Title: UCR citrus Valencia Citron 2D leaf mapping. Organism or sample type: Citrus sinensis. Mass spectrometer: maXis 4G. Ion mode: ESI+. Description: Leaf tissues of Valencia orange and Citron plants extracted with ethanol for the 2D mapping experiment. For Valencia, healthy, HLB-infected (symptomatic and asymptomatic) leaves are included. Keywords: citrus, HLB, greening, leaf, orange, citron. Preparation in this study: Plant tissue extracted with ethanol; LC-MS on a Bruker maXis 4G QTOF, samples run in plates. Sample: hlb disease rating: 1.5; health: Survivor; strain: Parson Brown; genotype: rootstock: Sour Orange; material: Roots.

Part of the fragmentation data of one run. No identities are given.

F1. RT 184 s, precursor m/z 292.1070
99.9848:52 134.0136:47 142.0486:63 157.0744:104 159.0005:43 165.0660:46 175.0481:81 179.0418:43 194.0447:69 244.9372:56 251.0536:124 269.0760:136 270.0880:72 292.1090:999

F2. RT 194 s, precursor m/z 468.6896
130.0643:215 131.0663:32 170.0597:38 243.0485:34 304.0817:99 316.1224:27 389.1734:44 404.1615:49 405.1625:28 454.7068:43 460.1861:50 460.6866:40 466.1418:28 468.6907:999

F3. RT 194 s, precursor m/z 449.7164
105.0320:242 115.0844:122 132.0825:141 159.0872:108 169.0757:96 203.0716:134 240.1011:934 273.0630:428 288.0840:999 289.0936:84 368.1968:112 372.1705:103 400.1826:165 447.1645:103

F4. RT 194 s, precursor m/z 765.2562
421.2033:104 439.2115:126 457.2296:76 465.1874:73 483.2037:122 501.2178:69 511.1665:88 581.1704:119 599.1856:80 701.2133:999 702.2208:187 719.1060:77 719.2375:116 721.2290:71

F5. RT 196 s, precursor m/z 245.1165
128.0598:90 135.0334:83 157.0625:114 174.0609:126 186.0325:90 188.0684:94 189.0566:425 197.8770:157 199.9289:106 207.1452:106 210.0752:118 216.9426:90 229.0895:342 245.1144:999

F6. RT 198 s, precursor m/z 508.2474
86.0941:69 110.0716:48 130.0659:196 159.0884:108 167.0881:64 235.1202:136 236.1301:51 265.0815:45 281.0764:90 442.6964:57 452.2399:53 494.2530:187 494.7603:87 508.2513:999

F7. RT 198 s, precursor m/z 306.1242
130.0644:442 134.9988:72 144.0419:69 171.0970:88 177.0659:83 184.2073:69 189.0638:215 199.0075:69 217.0244:74 245.1187:74 249.1013:349 267.0539:74 304.0730:79 306.1212:999

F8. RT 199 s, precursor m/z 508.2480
86.0982:232 130.0629:169 222.1000:133 235.1185:147 277.1843:180 279.1183:163 299.0890:172 324.1396:166 401.1884:196 437.7095:133 488.1546:191 494.2517:185 499.2511:125 508.2505:999

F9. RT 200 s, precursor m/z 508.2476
159.0890:267 167.0677:209 187.1447:296 203.1788:209 207.0661:393 222.0975:213 235.1202:194 251.0725:364 271.0352:223 281.0724:320 289.0542:204 388.0222:204 499.7611:276 508.2468:999

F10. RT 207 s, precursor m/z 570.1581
147.0434:240 177.0327:203 207.0606:67 226.0538:169 227.0582:76 275.0502:154 306.0744:125 329.0586:75 404.0948:999 405.0953:233 406.0959:102 552.1476:614 553.1441:91 570.1626:64

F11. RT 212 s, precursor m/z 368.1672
145.0502:48 179.0447:54 197.0711:68 207.0607:128 223.1292:48 269.9647:49 287.1362:50 319.0857:49 341.1493:52 350.1541:90 350.6566:46 359.1633:109 366.1678:81 368.1673:999

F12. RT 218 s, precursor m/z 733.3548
169.1323:167 197.1267:166 207.0679:123 354.6543:270 376.6692:575 377.1673:170 664.3462:358 692.3427:999 693.3331:310 708.3640:232 714.3780:668 715.3812:200 718.3541:126 733.3596:556

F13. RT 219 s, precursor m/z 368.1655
85.0283:145 93.0482:105 158.9942:105 192.0169:105 227.0968:105 237.0374:118 329.9505:108 335.1503:151 350.1494:116 358.1890:116 359.1582:463 359.6627:450 360.1621:226 368.1668:999

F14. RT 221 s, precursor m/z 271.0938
105.0300:130 134.0554:55 139.1351:36 189.0480:29 210.0794:34 215.0239:138 229.0879:60 252.9713:43 254.1165:35 259.0951:32 261.0632:35 262.9419:42 269.0322:32 271.0942:999

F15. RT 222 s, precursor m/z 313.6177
133.0995:202 149.0609:999 175.8478:179 195.0283:188 202.1002:175 213.0701:220 215.0843:175 218.0739:170 229.0985:381 235.1010:220 238.0857:175 251.1087:273 263.0923:246 272.1002:260

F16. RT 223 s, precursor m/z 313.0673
84.9402:91 105.0339:87 149.0582:485 163.0450:63 184.0712:61 210.0962:81 229.0938:76 259.1071:63 263.0715:61 272.1091:65 273.1251:76 283.9475:100 294.9240:83 313.0690:999

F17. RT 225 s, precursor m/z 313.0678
93.0715:140 143.0340:97 149.0609:443 181.0836:105 185.0522:109 188.0589:113 205.0831:109 225.1604:132 251.0699:128 277.0905:109 278.7259:101 288.0893:132 300.0890:120 313.0686:999

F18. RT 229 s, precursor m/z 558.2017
207.0648:161 219.1701:81 269.0770:999 270.0836:320 312.1125:467 314.1265:105 330.1173:120 367.0597:81 467.2234:81 473.6580:112 482.1638:147 496.1373:154 496.1650:144 540.1284:147

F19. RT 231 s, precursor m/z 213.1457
84.9636:68 125.9840:92 133.9759:79 142.9828:141 152.0676:60 162.0058:81 168.9590:47 178.0170:66 184.0493:52 190.0354:76 191.0282:57 195.0709:66 200.1100:49 213.1434:999

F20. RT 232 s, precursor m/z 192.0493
97.0058:191 128.0605:191 138.9854:140 160.0007:98 168.0148:455 169.0354:999 169.0625:94 174.0694:81 177.0197:98 177.0801:77 178.0251:170 178.0374:225 179.0133:106 184.0559:102

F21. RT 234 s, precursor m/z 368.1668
85.0272:77 127.0397:31 145.0521:118 145.1040:38 171.1177:29 191.0336:37 207.0682:59 264.1398:30 265.1433:32 337.1718:42 347.0492:32 348.6513:33 359.1695:31 368.1664:999

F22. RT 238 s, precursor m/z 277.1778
84.9616:110 129.0674:113 189.0541:421 198.9319:124 198.9607:103 201.0863:96 203.0164:131 216.9395:156 234.9507:662 235.9539:191 243.1023:315 252.9607:188 257.9655:159 277.1764:999

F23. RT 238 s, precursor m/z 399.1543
144.0588:56 145.0639:81 150.0547:999 151.0590:54 161.0954:95 166.0507:71 168.0672:333 182.0774:56 187.0734:79 203.0728:51 225.2718:56 234.1145:76 381.2070:63 399.1555:510

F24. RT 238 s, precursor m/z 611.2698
105.0211:56 147.0452:97 175.0386:163 201.0569:64 201.0927:56 207.0647:999 208.0648:147 243.1016:75 267.0551:57 349.1407:134 350.1501:86 351.1111:72 369.1247:178 608.3488:89

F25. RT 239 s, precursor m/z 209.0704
84.9577:931 113.9686:310 125.0035:320 143.9985:669 156.9672:582 162.0078:621 176.0419:427 184.9701:534 187.0404:320 189.0608:659 194.0488:475 201.0536:485 202.9819:349 209.0682:999

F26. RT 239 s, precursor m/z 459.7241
127.0416:589 161.1338:564 171.1178:512 187.0869:487 189.0609:487 214.0923:615 215.1045:871 229.0880:512 233.0759:512 243.1024:999 301.1068:987 303.7772:435 410.2230:461 453.2105:512

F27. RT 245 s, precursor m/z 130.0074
83.0488:206 88.9812:127 97.0040:193 104.0255:153 115.0164:73 117.0432:226 125.0013:420 127.0194:333 130.0082:999

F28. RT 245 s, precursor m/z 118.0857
78.9862:57 99.0413:85 118.0840:999

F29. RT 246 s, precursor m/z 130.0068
78.9967:196 97.0028:128 116.9836:239 130.0074:999

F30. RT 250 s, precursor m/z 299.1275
123.0465:128 143.8945:117 177.0554:271 187.0444:149 189.0543:999 190.0577:151 203.0687:259 229.0911:122 234.0970:105 257.1238:198 271.0569:291 281.1214:387 282.1271:146 299.1242:519

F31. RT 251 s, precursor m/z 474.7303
305.1186:64 355.1468:55 359.6508:67 411.1890:81 412.9023:51 451.7246:54 452.2289:47 460.7290:106 461.2398:80 465.7341:79 466.2196:58 467.2322:62 472.1943:53 474.7307:999

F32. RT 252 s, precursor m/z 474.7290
221.0663:40 228.0979:62 299.0541:37 368.1681:38 389.2058:49 450.7088:39 459.7295:52 460.7310:68 465.7224:140 466.2269:57 466.6753:38 472.2238:113 473.2228:81 474.7313:999

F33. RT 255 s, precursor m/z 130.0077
78.9970:603 97.0087:207 106.9929:224 113.9662:379 118.0063:258 120.0215:465 122.0174:284 125.0016:121 130.0109:999

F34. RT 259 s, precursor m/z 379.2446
143.0445:108 158.9917:108 177.0053:112 236.1004:131 274.1630:158 277.1728:143 281.1093:112 290.8981:166 325.1409:139 333.2853:123 364.0621:162 368.8662:112 377.2426:112 379.2501:999

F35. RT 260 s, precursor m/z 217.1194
105.0299:56 130.0674:38 161.0261:56 169.0136:83 173.2184:50 183.0993:50 185.0941:65 187.9485:52 193.0534:92 193.0882:63 197.0135:46 204.9460:38 215.0206:60 217.1175:999

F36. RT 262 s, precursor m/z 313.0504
149.0612:949 215.0905:132 217.0547:123 219.0559:127 243.0089:291 255.1113:132 262.9211:132 279.0476:159 283.1048:245 299.8971:250 301.1136:259 305.0631:127 311.1841:145 313.0486:999

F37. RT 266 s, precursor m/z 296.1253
83.0871:107 149.1051:113 170.0663:93 194.9219:87 211.0279:100 221.0422:143 222.1191:100 250.9413:160 259.0979:143 274.0987:87 277.1195:87 280.0707:117 286.9438:100 296.1287:999

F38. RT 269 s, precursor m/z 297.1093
120.0515:24 161.0342:22 193.0849:25 200.8073:37 211.0406:25 226.0351:29 237.0768:33 254.2797:33 266.0638:36 274.0828:27 281.8984:23 295.1855:25 295.2249:23 297.1095:999

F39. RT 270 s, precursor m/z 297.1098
153.0695:37 163.0356:31 169.0461:38 175.0402:47 193.0813:60 212.9094:39 212.9882:38 231.1059:41 249.0870:42 259.1103:33 261.2182:38 273.0733:39 295.1560:35 297.1087:999

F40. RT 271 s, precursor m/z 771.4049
159.0924:125 187.0854:79 213.0908:84 286.1342:84 300.1731:113 355.1646:186 356.1637:77 373.1797:76 454.2316:135 468.2554:154 486.2708:107 658.3148:86 753.3914:210 771.4046:999

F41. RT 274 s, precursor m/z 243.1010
131.0514:139 147.0434:730 148.0443:152 163.0365:199 175.0395:661 189.0525:449 189.0922:281 191.0331:999 192.0336:142 203.0325:588 203.0711:319 217.0820:215 230.0595:461 243.0986:813

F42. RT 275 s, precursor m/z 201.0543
151.0253:188 160.0283:125 169.0336:999 173.0451:129 176.9818:148 177.0515:158 178.0203:152 178.0407:303 181.2135:142 185.0890:201 187.0422:570 189.1090:195 190.0501:350 201.0564:396

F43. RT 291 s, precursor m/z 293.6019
134.9789:104 147.0928:114 167.0712:101 173.1141:104 175.0389:158 223.0627:126 227.0614:98 251.0730:243 252.1527:193 263.1060:145 265.0906:126 269.1853:114 282.0930:999 287.9267:111

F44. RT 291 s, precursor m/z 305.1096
131.9742:70 134.0603:430 155.0895:72 167.0973:72 174.1086:75 212.0729:92 214.0660:119 244.0581:72 266.0853:72 266.1148:362 273.2833:77 282.0922:999 294.1013:250 303.0966:77

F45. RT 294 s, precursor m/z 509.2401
131.0496:156 175.0367:156 258.0817:174 266.1132:999 267.0606:165 281.0759:490 297.1181:197 350.8651:147 385.0538:170 395.4817:147 464.8716:147 478.9203:188 486.7255:229 487.1309:192

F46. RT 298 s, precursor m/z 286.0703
82.1184:89 149.0953:72 151.0381:72 181.0463:72 215.0608:168 218.0134:79 225.0790:126 258.0771:166 262.0692:82 262.0944:109 269.0267:72 271.0702:101 273.0655:228 286.0701:999

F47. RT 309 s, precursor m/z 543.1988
227.0755:43 251.0502:43 279.0690:59 283.0933:999 284.0977:372 285.1031:62 330.8852:44 386.6746:46 395.4880:105 498.4958:170 507.4995:242 509.9927:63 519.0118:46 541.1852:109

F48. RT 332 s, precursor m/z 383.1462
213.0517:25 229.0853:53 248.0555:21 257.0664:67 266.0699:210 275.0709:91 281.0796:35 285.0454:30 303.0522:69 362.0974:44 371.1051:463 372.1055:41 380.1100:119 383.1461:999

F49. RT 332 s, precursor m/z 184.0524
124.0355:77 134.0232:50 141.9563:83 143.0273:91 152.0312:326 157.0657:50 159.9688:108 161.0347:883 170.0414:999 173.0481:55 173.8903:56 175.8422:59 179.0466:458 182.0529:150

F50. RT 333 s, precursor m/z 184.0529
113.9641:136 133.0365:88 134.0213:69 142.0456:73 142.9859:80 152.0322:345 159.9682:97 161.0365:999 161.1918:119 165.8623:76 170.0405:831 177.9817:97 179.0456:287 182.0507:349

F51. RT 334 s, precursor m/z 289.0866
159.0456:48 175.0418:127 187.0389:62 211.0787:46 213.0553:64 229.0844:270 248.0603:116 251.0662:116 257.0638:201 266.0695:731 275.0760:999 276.0762:63 278.0775:64 285.0436:75

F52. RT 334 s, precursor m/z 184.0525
97.9689:84 128.0599:42 133.9784:38 134.0473:40 141.9574:65 142.0473:51 151.0346:40 152.0324:261 159.9683:85 161.0353:461 170.0411:999 175.0291:55 179.0463:441 182.0489:47

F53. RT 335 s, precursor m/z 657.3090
129.0522:17 142.0941:13 169.0835:25 187.0974:20 227.0924:21 229.0883:37 395.1202:15 413.1783:125 414.1892:24 415.1819:12 453.2091:87 540.1273:28 654.1072:13 657.3095:999

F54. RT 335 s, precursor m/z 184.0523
97.9900:51 105.0306:59 131.9562:50 133.0416:53 150.0230:61 155.0840:118 157.0365:70 159.9674:64 161.0351:865 170.0397:999 172.0405:99 173.0438:94 179.0446:283 182.0515:88

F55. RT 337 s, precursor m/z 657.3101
151.0768:17 187.0960:40 227.0918:66 227.1330:20 245.1428:33 267.1190:22 349.0703:17 413.1765:159 414.1796:20 437.1205:20 453.2081:85 454.2101:31 514.1898:16 657.3094:999

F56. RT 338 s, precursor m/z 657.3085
205.1008:36 227.0896:47 227.1304:26 245.1390:69 267.1208:75 373.1548:26 413.1805:133 414.1855:85 433.2498:29 453.2181:62 479.2067:27 540.5062:34 546.2093:24 657.3123:999

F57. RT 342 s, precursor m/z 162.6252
81.0683:507 107.0866:338 129.0704:999 131.0645:953 138.0306:599 141.0956:968 147.0894:400 148.1096:584 155.0525:630 155.0838:323

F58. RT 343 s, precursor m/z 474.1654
175.0403:183 229.0870:224 246.0882:999 249.1860:167 251.0677:299 255.0760:94 257.0625:105 266.0677:126 269.0786:142 321.0648:110 360.1122:151 371.1073:207 372.1053:93 380.1090:175

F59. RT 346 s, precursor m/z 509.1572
229.0502:43 251.0673:316 252.0713:59 259.0937:48 269.0807:99 281.0781:999 282.0812:145 299.0892:250 300.0839:36 303.0565:29 386.1131:28 401.1165:123 402.1215:26 410.1205:64

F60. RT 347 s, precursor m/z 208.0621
125.9864:245 152.0314:135 153.1254:142 156.0246:176 162.0104:173 167.0316:221 174.1921:145 176.0395:318 182.0714:159 185.0451:854 194.0523:999 198.0652:135 199.0598:152 208.0603:843
